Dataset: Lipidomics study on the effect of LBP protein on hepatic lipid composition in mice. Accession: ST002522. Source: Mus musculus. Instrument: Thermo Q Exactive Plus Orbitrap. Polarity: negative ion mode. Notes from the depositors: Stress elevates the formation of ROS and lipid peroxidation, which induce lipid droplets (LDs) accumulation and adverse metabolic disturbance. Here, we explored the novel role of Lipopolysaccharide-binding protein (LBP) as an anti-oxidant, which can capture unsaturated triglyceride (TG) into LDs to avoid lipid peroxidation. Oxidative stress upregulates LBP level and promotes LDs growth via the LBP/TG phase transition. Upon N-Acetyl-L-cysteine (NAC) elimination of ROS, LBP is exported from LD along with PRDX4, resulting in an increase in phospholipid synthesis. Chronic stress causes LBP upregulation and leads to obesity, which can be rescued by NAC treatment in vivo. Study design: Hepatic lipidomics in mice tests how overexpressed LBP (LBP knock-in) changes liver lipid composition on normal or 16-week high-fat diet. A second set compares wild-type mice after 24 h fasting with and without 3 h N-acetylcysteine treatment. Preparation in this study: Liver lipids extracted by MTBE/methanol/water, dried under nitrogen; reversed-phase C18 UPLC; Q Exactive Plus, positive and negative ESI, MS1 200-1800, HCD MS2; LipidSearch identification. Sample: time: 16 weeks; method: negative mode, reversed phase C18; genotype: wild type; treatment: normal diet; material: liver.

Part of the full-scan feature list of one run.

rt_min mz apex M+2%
9.71 216.0174 3.3e4 -
9.73 588.8945 1.4e5 -
9.73 582.8775 1.3e5 -
9.73 211.8809 1.3e5 -
9.73 276.7973 1.3e5 -
9.73 306.9170 1.3e5 -
9.73 362.9385 1.3e5 -
9.73 320.8842 1.1e5 -
9.73 530.8627 1.1e5 -
9.73 258.9140 1.0e5 -
9.73 374.9040 1.0e5 -
9.73 322.9019 8.6e4 -
9.73 368.8869 7.7e4 -
9.73 372.8990 7.6e4 -
9.73 524.8449 6.5e4 -
9.73 400.9064 5.5e4 -
9.73 300.8999 5.4e4 -
9.73 576.8602 5.2e4 -
9.73 332.9196 5.1e4 -
9.73 578.8659 4.9e4 -
9.73 218.9805 4.9e4 -
9.73 556.8775 4.9e4 -
9.73 308.9140 4.8e4 -
9.73 404.9267 3.9e4 -
9.73 511.8488 3.9e4 -
9.73 336.9393 3.6e4 -
9.76 748.5247 2.3e5 -
9.76 520.9068 2.3e5 -
9.76 462.8755 2.0e5 -
9.76 367.9039 1.5e5 -
9.76 1478.8650 1.5e5 52
9.76 304.9122 1.4e5 -
9.76 456.8583 1.1e5 -
9.76 384.8594 1.0e5 -
9.76 598.8505 9.9e4 -
9.76 650.8647 8.6e4 -
9.76 440.8858 8.6e4 -
9.76 238.9299 8.5e4 -
9.76 875.5615 8.2e4 -
9.76 468.8938 7.9e4 -
